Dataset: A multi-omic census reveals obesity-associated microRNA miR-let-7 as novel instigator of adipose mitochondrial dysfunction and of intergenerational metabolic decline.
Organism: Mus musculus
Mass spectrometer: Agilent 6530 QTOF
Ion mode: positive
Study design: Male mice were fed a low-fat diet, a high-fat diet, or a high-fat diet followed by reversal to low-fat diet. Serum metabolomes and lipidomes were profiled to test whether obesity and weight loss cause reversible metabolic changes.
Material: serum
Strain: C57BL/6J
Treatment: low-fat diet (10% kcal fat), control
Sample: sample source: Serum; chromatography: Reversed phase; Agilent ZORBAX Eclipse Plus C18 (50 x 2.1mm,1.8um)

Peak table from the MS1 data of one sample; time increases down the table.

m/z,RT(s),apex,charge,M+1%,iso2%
381.248,353,2.2e3,-,-,-
240.231,353,1.0e3,-,-,-
121.170,353,9.1e2,-,-,-
230.248,353,2.9e3,-,-,-
61.007,353,7.0e2,-,-,-
223.985,354,9.2e2,-,-,-
249.113,354,6.7e2,-,-,-
471.180,355,9.5e2,-,-,-
81.522,355,9.3e2,-,-,-
616.176,355,3.8e3,1,45,13
923.013,355,2.8e3,-,-,-
332.202,355,1.0e3,-,-,-
381.195,355,8.2e2,-,-,-
352.225,356,2.7e3,1,30,-
451.195,356,1.3e3,-,-,-
156.041,356,7.8e2,-,-,-
288.185,356,6.6e2,-,-,-
98.983,357,7.3e2,-,-,-
274.266,357,6.6e2,-,-,-
420.309,357,1.0e3,-,-,-
223.988,357,8.2e2,-,-,-
274.143,358,3.2e3,-,-,-
274.194,358,1.9e3,-,-,-
121.140,358,1.8e3,-,-,-
219.136,358,1.7e3,-,-,-
275.151,358,7.1e2,-,-,-
219.139,358,1.3e3,-,-,-
575.142,358,1.1e3,-,-,-
559.168,359,3.7e3,1,32,-
515.206,359,1.6e3,1,33,-
240.159,359,1.1e3,-,-,-
537.183,359,9.6e2,-,-,-
213.146,359,1.5e3,-,-,-
317.197,359,1.4e3,-,-,-
604.191,359,6.8e2,-,-,-
339.180,360,1.6e3,-,-,-
492.275,360,1.3e3,-,-,-
272.184,360,7.2e2,-,-,-
448.256,360,2.7e3,1,35,-
182.982,360,1.8e3,-,-,-
121.138,360,1.8e3,-,-,-
302.140,360,1.5e3,-,-,-
158.962,360,8.2e2,-,-,-
223.098,361,1.1e3,-,-,-
365.158,361,2.5e3,-,-,-
581.213,362,1.4e3,-,-,-
223.170,362,1.4e3,-,-,-
258.280,362,1.1e3,-,-,-
250.178,362,3.5e3,-,-,-
619.167,362,1.9e3,1,35,-
318.300,362,9.3e2,-,-,-
395.207,362,8.3e2,-,-,-
133.100,362,7.3e2,-,-,-
251.178,362,6.8e2,-,-,-
576.261,362,6.7e2,-,-,-
90.508,362,9.2e2,-,-,-
229.199,362,8.9e2,-,-,-
277.106,363,3.7e3,-,-,-
272.151,363,2.6e3,-,-,-
228.195,363,2.4e3,-,-,-
182.984,363,1.5e3,-,-,-
274.146,364,1.6e3,-,-,-
182.981,364,1.5e3,-,-,-
261.146,364,7.2e2,-,-,-
121.168,364,1.1e3,-,-,-
272.253,364,1.7e3,-,-,-
625.238,364,1.5e3,1,41,-
620.279,364,1.1e3,-,-,-
663.193,365,1.6e3,-,-,-
294.233,365,1.2e3,-,-,-
378.239,365,3.2e3,1,26,-
664.312,365,9.3e2,-,-,-
442.296,365,8.6e2,-,-,-
301.079,366,1.7e3,-,-,-
707.221,366,8.8e2,-,-,-
691.246,366,3.4e3,1,37,-
279.097,366,2.1e3,-,-,-
664.302,366,1.2e3,1,43,-
223.171,366,1.2e3,-,-,-
89.507,366,1.1e3,-,-,-
243.103,366,1.0e3,-,-,-
270.316,367,2.5e3,1,30,-
109.100,367,2.2e3,-,-,-
669.263,367,1.6e3,1,39,-
389.264,367,1.1e3,1,36,-
239.161,367,7.3e2,-,-,-
140.068,367,2.1e3,-,-,-
121.137,367,2.0e3,-,-,-
713.287,367,8.9e2,-,-,-
708.338,368,1.0e3,-,-,-
735.272,368,7.5e2,-,-,-
100.155,368,7.1e2,-,-,-
195.174,368,3.2e3,-,-,-
817.584,368,1.7e3,1,58,-
391.286,368,1.4e3,-,-,-
839.563,368,1.1e3,-,-,-
309.198,368,7.4e2,-,-,-
233.154,369,3.7e3,1,28,-
261.149,369,1.2e3,-,-,-
442.299,369,1.1e3,-,-,-
156.041,369,8.3e2,-,-,-
121.140,370,1.8e3,-,-,-
219.139,370,1.3e3,-,-,-
182.980,370,1.1e3,-,-,-
342.373,370,2.9e3,1,30,-
485.185,370,7.4e2,-,-,-
247.134,371,1.5e3,-,-,-
457.265,371,8.7e2,-,-,-
327.143,371,7.3e2,-,-,-
217.104,371,6.7e2,-,-,-
121.168,372,1.2e3,-,-,-
272.187,372,1.3e3,-,-,-
409.228,372,9.8e2,-,-,-
357.276,372,1.5e3,-,-,-
121.138,373,1.9e3,-,-,-
167.107,373,1.0e3,-,-,-
333.128,373,7.4e2,-,-,-
136.051,373,7.7e2,-,-,-
276.163,374,1.6e3,-,-,-
342.373,374,4.0e3,1,26,-
223.990,374,9.7e2,-,-,-
304.303,374,7.1e2,-,-,-
90.977,374,6.8e2,-,-,-
343.374,375,1.1e3,-,-,-
487.173,375,1.1e3,-,-,-
157.122,375,8.7e2,-,-,-
188.071,375,1.7e3,-,-,-
261.148,376,3.2e3,1,19,-
479.226,376,2.1e3,-,-,-
241.181,376,7.3e2,-,-,-
114.067,377,1.6e3,-,-,-
219.136,377,9.2e2,-,-,-
197.153,377,8.2e2,-,-,-
407.221,377,6.6e2,-,-,-
495.204,377,1.2e3,-,-,-
330.336,377,1.1e3,-,-,-
294.173,377,1.0e3,-,-,-
263.127,378,1.9e3,-,-,-
367.205,378,6.8e2,-,-,-
397.183,378,6.7e2,-,-,-
480.235,378,7.2e2,1,38,-
101.076,378,2.3e3,-,-,-
279.156,378,1.5e3,-,-,-
279.159,379,1.6e3,-,-,-
223.989,379,1.2e3,-,-,-
100.157,379,8.7e2,-,-,-
249.111,380,1.6e3,-,-,-
271.188,380,4.1e3,-,-,-
145.081,380,7.7e2,-,-,-
132.101,380,7.0e2,-,-,-
249.205,381,3.2e3,-,-,-
309.131,381,2.5e3,-,-,-
227.129,381,1.9e3,-,-,-
442.298,381,1.4e3,-,-,-
343.370,381,8.3e2,-,-,-
113.059,381,7.3e2,-,-,-
342.373,381,2.7e3,-,-,-
172.169,382,1.2e3,-,-,-
351.206,382,8.3e2,-,-,-
859.602,382,7.2e2,-,-,-
101.077,382,2.2e3,-,-,-
402.241,383,2.4e3,-,-,-
251.129,383,1.5e3,-,-,-
191.070,383,1.1e3,-,-,-
178.123,383,7.1e2,-,-,-
263.127,383,2.2e3,-,-,-
367.209,383,2.0e3,-,-,-
402.236,383,1.8e3,1,40,-
307.099,383,8.9e2,-,-,-
418.276,383,7.6e2,-,-,-
264.271,383,7.5e2,-,-,-
345.225,383,1.4e3,-,-,-
136.050,383,8.8e2,-,-,-
369.225,383,8.1e2,-,-,-
145.078,383,8.0e2,-,-,-
425.226,383,7.0e2,-,-,-
89.507,384,8.1e2,-,-,-
431.212,384,7.2e2,-,-,-
184.985,384,6.8e2,-,-,-
439.211,384,2.6e3,-,-,-
121.172,384,9.9e2,-,-,-
418.280,384,7.9e2,-,-,-
269.177,385,1.9e3,-,-,-
457.271,385,1.7e3,-,-,-
222.184,385,1.5e3,-,-,-
421.322,385,1.3e3,-,-,-
311.187,385,2.7e3,-,-,-
245.079,385,2.1e3,-,-,-
137.132,386,1.7e3,-,-,-
487.169,386,1.6e3,1,24,-
493.240,386,9.4e2,-,-,-
333.336,386,9.3e2,-,-,-
81.069,386,8.5e2,-,-,-
473.133,386,2.4e3,-,-,-
457.266,386,1.6e3,-,-,-
452.205,386,1.2e3,-,-,-
526.398,386,7.9e2,-,-,-
605.229,387,8.5e2,-,-,-
482.367,387,1.0e3,-,-,-
340.358,387,1.1e3,-,-,-
